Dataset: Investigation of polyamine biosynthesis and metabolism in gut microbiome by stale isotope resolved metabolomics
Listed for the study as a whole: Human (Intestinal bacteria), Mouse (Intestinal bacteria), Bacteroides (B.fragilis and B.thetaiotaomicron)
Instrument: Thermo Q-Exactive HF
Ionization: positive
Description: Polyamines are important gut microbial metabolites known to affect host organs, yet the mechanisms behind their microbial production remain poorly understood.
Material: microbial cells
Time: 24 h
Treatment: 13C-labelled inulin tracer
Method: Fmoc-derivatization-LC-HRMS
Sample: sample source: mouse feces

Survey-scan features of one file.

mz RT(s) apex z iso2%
108.0527 320 1.0e6 - -
127.1118 320 8.3e5 - -
118.0863 320 7.1e5 - -
83.0860 320 7.0e5 - -
355.1644 320 6.3e5 1 -
114.0915 320 2.9e6 - -
101.0964 320 1.7e6 - -
139.1115 320 1.5e6 - -
85.0652 321 9.2e5 - -
222.1848 321 7.1e5 1 -
545.3018 322 6.9e5 1 -
139.1115 322 1.4e6 - -
545.8036 323 5.2e5 - -
130.1543 323 1.4e6 - -
95.0859 324 6.4e5 - -
248.0494 324 6.0e5 - -
79.0548 324 1.9e6 - -
91.0394 324 1.8e6 - -
139.1115 324 1.5e6 - -
176.0704 324 9.5e5 1 -
130.0652 324 6.9e5 - -
83.0860 324 6.4e5 - -
91.0546 324 6.0e5 - -
81.0704 325 2.4e6 - -
115.1118 325 1.2e6 - -
149.0447 325 5.4e5 - -
114.0915 325 2.8e6 - -
135.1166 325 1.3e6 - -
79.0548 326 1.8e6 - -
497.2387 326 1.3e6 1 8
331.2043 326 1.1e6 - -
198.1486 326 1.1e6 1 -
129.1274 326 8.9e5 - -
483.2231 326 7.4e5 1 -
83.0860 326 7.4e5 - -
80.0500 327 1.3e6 - -
347.1833 327 1.0e6 2 -
91.0394 328 1.7e6 - -
88.1125 328 1.3e6 - -
456.2121 328 1.1e6 1 -
390.1442 328 9.7e5 1 -
81.0704 328 2.4e6 - -
102.0916 328 7.5e5 - -
139.1115 329 1.4e6 - -
137.1322 329 9.3e5 - -
470.2278 329 3.7e6 1 -
227.1749 329 5.6e5 1 -
85.0653 330 9.5e5 1 -
136.0213 330 1.7e6 - -
130.1543 330 1.3e6 - -
91.0394 331 1.8e6 1 -
144.1381 331 6.7e5 - -
150.0265 332 1.1e6 - -
321.1591 332 6.1e5 1 -
149.0447 332 5.6e5 - -
89.0601 332 3.7e6 - -
401.1996 332 8.2e5 - -
130.1224 332 7.5e5 - -
81.0704 333 2.3e6 - -
136.0213 333 1.8e6 - -
101.0963 333 1.5e6 - -
334.1543 333 5.5e5 - -
115.1118 334 1.0e6 - -
113.0962 334 5.9e5 - -
89.0601 334 3.7e6 - -
498.2229 334 1.1e6 1 11
397.2112 335 2.3e6 1 6
411.2271 335 1.1e6 1 -
108.0527 335 9.8e5 - -
85.0653 335 9.9e5 - -
130.1228 335 7.7e5 - -
418.1867 335 1.5e6 - -
139.1115 335 1.4e6 - -
417.1834 335 9.4e5 - -
442.6958 335 5.5e5 - -
120.0237 336 7.0e5 - -
571.2391 336 1.1e6 1 -
419.1900 336 9.9e5 - -
317.2218 336 2.9e6 1 2
79.0548 336 2.0e6 - -
685.3078 336 9.8e5 1 -
416.1800 336 6.7e5 - -
585.2546 336 5.7e5 1 -
311.1748 337 7.2e5 - -
608.3069 338 2.5e6 1 -
684.3047 338 2.4e6 - -
483.2232 338 1.4e6 1 -
91.0394 339 1.8e6 - -
149.0447 339 5.9e5 - -
104.0497 340 3.3e6 - -
81.0704 340 2.3e6 - -
729.0793 340 5.3e5 1 -
340.1650 340 1.0e6 1 -
152.0163 340 5.3e5 - -
79.0548 341 1.9e6 - -
729.4136 341 6.2e5 - -
139.1115 341 1.4e6 - -
426.2016 342 3.6e6 1 5
101.0964 342 1.6e6 - -
428.7150 343 1.7e6 2 -
91.0394 343 1.7e6 - -
388.1594 343 7.7e5 1 -
114.0915 343 2.9e6 - -
149.0447 343 5.5e5 - -
537.2701 344 1.3e6 1 -
115.1118 344 1.2e6 - -
102.1280 345 2.0e6 - -
619.2866 345 5.6e5 1 -
498.2227 345 3.7e6 1 6
139.1115 346 1.5e6 - -
175.0599 346 6.9e5 - -
373.0978 346 8.1e5 - -
130.1226 346 7.0e5 1 -
409.3054 346 6.0e5 - -
386.1887 346 5.5e5 - -
79.0548 347 1.8e6 - -
130.1541 347 1.4e6 - -
372.2009 347 1.1e6 - -
771.3697 347 9.1e5 1 15
327.1432 347 8.6e5 - -
149.0447 347 5.2e5 - -
104.0497 347 3.3e6 - -
135.0803 347 1.0e6 1 -
85.0653 347 9.0e5 1 -
747.3697 347 5.3e5 1 -
136.0213 348 1.8e6 - -
101.0964 348 1.6e6 - -
184.1150 348 1.5e6 1 -
492.7442 348 1.1e6 2 -
108.0527 348 9.3e5 - -
101.0963 349 1.4e6 - -
466.2330 349 2.7e6 1 -
195.0802 349 1.5e6 1 -
385.1750 349 7.8e5 - -
81.0704 350 2.5e6 - -
79.0548 350 1.7e6 - -
130.1548 350 1.5e6 - -
707.3748 350 3.8e6 1 -
165.0696 350 8.8e5 1 -
485.3075 351 1.6e6 - -
596.3068 351 6.5e5 1 -
192.1016 351 1.3e6 1 -
151.1116 351 5.9e5 - -
130.1545 351 1.5e6 - -
88.1125 351 1.5e6 - -
80.0500 351 1.3e6 - -
353.1965 352 2.4e6 1 -
101.0963 352 1.6e6 - -
555.2804 352 1.3e6 1 9
569.2961 352 6.2e5 - -
116.0527 352 1.6e6 - -
441.2013 352 1.3e6 1 -
115.1118 352 1.1e6 - -
434.6984 352 1.0e6 2 -
130.1224 352 7.3e5 1 -
525.2701 352 6.9e5 1 -
79.0548 353 1.7e6 - -
499.2071 353 6.5e5 1 -
108.0526 353 1.3e6 - -
130.1548 353 1.2e6 - -
139.1115 354 1.5e6 - -
391.1620 354 1.3e6 1 -
130.0862 354 6.9e5 - -
309.1328 354 5.4e5 - -
178.0770 355 1.8e6 - -
737.3528 355 9.3e5 1 26
868.3888 355 7.1e5 - -
81.0704 355 2.3e6 - -
532.2433 355 1.0e6 1 -
130.1546 355 9.6e5 - -
191.1023 355 6.3e5 - -
92.2941 355 5.3e5 - -
79.0548 355 1.9e6 - -
85.0652 355 1.1e6 - -
83.0860 356 6.3e5 - -
131.1648 356 5.6e5 - -
89.0601 356 3.8e6 - -
91.0393 356 1.8e6 - -
123.1169 356 6.5e5 - -
89.0602 357 3.6e6 - -
690.2910 357 6.2e5 - -
144.0806 357 5.4e5 - -
116.0527 357 1.5e6 - -
118.0863 357 7.8e5 - -
224.1277 357 8.6e5 - -
114.0914 358 2.7e6 - -
597.2922 358 6.7e5 1 -
209.1168 359 9.7e5 1 -
81.0704 359 2.1e6 - -
136.0213 360 2.0e6 - -
394.2217 360 1.2e6 1 -
290.2684 360 3.2e6 1 -
195.0802 361 3.4e6 1 -
525.3387 361 9.2e5 1 -
238.0857 361 2.3e6 1 -
680.3716 361 2.1e6 - -
101.0963 361 1.7e6 - -
88.1125 361 1.5e6 - -
567.3169 361 5.3e5 1 -
485.0806 361 5.2e5 - -
